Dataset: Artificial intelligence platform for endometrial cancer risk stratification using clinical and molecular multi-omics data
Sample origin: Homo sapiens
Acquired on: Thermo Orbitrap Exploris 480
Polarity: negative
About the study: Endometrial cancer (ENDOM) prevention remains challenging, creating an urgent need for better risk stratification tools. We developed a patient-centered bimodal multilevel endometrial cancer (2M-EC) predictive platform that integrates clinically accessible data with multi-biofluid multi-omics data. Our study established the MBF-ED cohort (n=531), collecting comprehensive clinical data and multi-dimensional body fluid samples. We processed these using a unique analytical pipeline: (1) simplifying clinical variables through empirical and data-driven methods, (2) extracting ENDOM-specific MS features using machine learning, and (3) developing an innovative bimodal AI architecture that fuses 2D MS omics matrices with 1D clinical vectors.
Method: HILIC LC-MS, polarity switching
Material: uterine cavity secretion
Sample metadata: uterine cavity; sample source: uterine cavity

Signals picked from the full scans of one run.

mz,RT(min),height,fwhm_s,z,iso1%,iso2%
490.857,6.03,1.1e6,20,1,12,36
408.911,6.03,8.2e5,13,1,10,30
254.968,6.03,7.5e5,13,-,-,-
506.888,6.03,6.0e5,9,-,-,-
310.934,6.03,5.7e5,13,-,-,-
450.921,6.03,5.5e5,6,1,15,31
604.865,6.03,3.9e5,7,1,12,41
742.777,6.03,3.7e5,10,1,21,72
142.975,6.03,3.3e5,17,-,-,-
432.815,6.03,2.7e5,10,-,-,-
350.869,6.04,9.6e5,23,1,6,28
252.892,6.04,6.2e5,29,-,-,-
297.086,6.04,3.2e5,5,-,-,-
539.772,6.05,3.5e5,5,-,-,-
173.082,6.05,3.0e5,5,-,-,-
130.051,6.06,1.9e6,7,1,7,-
259.130,6.06,8.1e5,6,1,12,-
108.012,6.06,7.5e5,7,-,-,-
186.017,6.07,3.5e6,7,1,5,7
384.037,6.07,1.6e6,5,1,13,12
539.284,6.07,9.0e5,7,1,31,-
385.689,6.07,6.6e5,4,2,26,-
772.384,6.07,5.7e5,4,1,41,-
421.907,6.07,5.4e5,7,-,-,-
215.044,6.07,5.3e5,6,-,-,-
233.984,6.07,5.2e5,5,-,-,-
490.781,6.07,4.8e5,5,2,48,-
617.860,6.07,4.4e5,7,-,-,-
715.838,6.07,3.5e5,7,-,-,-
88.036,6.07,3.2e5,3,-,-,-
154.037,6.07,2.7e5,32,-,-,-
102.020,6.08,7.6e5,10,-,-,-
521.102,6.08,4.6e5,9,-,-,-
170.043,6.08,2.8e5,8,-,-,-
103.040,6.09,1.2e6,13,-,-,-
259.013,6.09,2.9e5,5,-,-,-
185.057,6.11,8.9e5,5,-,-,-
73.029,6.11,7.5e5,17,-,-,-
323.930,6.11,4.5e5,8,-,-,-
72.009,6.12,5.8e5,3,-,-,-
434.081,6.12,5.5e5,5,-,-,-
247.039,6.12,4.0e5,5,-,-,-
519.884,6.12,2.7e5,7,-,-,-
145.014,6.13,1.8e6,5,1,7,-
89.044,6.13,1.7e6,8,1,12,-
182.970,6.13,9.6e5,5,-,-,-
211.084,6.13,7.2e5,6,-,-,-
245.054,6.13,6.1e5,4,-,-,-
280.947,6.13,3.8e5,5,-,-,-
112.040,6.14,8.9e5,12,-,-,-
150.042,6.14,8.6e5,12,-,-,-
938.931,6.14,6.4e5,7,1,26,-
351.961,6.14,6.1e5,7,-,-,-
145.062,6.14,3.6e5,16,-,-,-
200.055,6.14,2.7e5,8,-,-,-
265.995,6.15,7.7e5,7,-,-,-
241.094,6.15,7.5e5,6,-,-,-
306.076,6.15,5.5e5,9,-,-,-
363.972,6.15,3.1e5,9,-,-,-
141.017,6.16,2.4e6,5,-,-,-
116.072,6.16,1.6e6,19,-,-,-
72.009,6.17,9.3e5,5,-,-,-
187.109,6.17,9.2e5,7,1,10,-
253.984,6.17,7.8e5,8,-,-,-
156.007,6.17,3.0e5,10,-,-,-
309.950,6.17,2.7e5,7,-,-,-
216.028,6.18,1.8e6,8,1,8,-
174.017,6.18,7.5e5,11,-,-,-
259.091,6.18,5.8e5,7,-,-,-
298.114,6.18,3.9e5,7,-,-,-
130.062,6.19,1.9e6,7,1,5,-
287.076,6.19,1.5e6,7,1,8,-
228.039,6.19,8.6e5,8,-,-,-
168.018,6.19,8.2e5,7,-,-,-
337.078,6.19,4.6e5,6,-,-,-
190.037,6.19,2.9e5,11,-,-,-
115.004,6.21,2.4e6,3,-,-,-
219.002,6.21,4.4e5,13,-,-,-
126.905,6.22,2.7e6,9,-,-,-
225.099,6.23,1.3e6,6,1,13,-
71.014,6.23,1.2e6,5,-,-,-
157.098,6.23,3.2e5,9,-,-,-
115.004,6.24,2.5e6,3,1,4,-
103.040,6.24,8.9e5,3,-,-,-
225.062,6.26,8.7e5,7,-,-,-
175.025,6.26,3.4e5,14,-,-,-
173.093,6.27,2.0e6,9,1,9,-
87.009,6.27,1.2e6,19,-,-,-
236.861,6.27,1.2e6,30,-,-,-
229.119,6.27,5.9e5,17,-,-,-
111.031,6.27,3.4e5,31,-,-,-
381.152,6.28,4.1e5,7,-,-,-
262.093,6.28,4.0e5,9,-,-,-
244.083,6.30,9.2e5,7,-,-,-
236.957,6.31,3.0e5,5,-,-,-
101.024,6.32,3.3e6,4,1,6,-
146.082,6.32,1.3e6,8,1,7,-
220.119,6.32,9.9e5,8,-,-,-
437.081,6.32,3.4e5,9,-,-,-
377.059,6.33,5.5e5,11,-,-,-
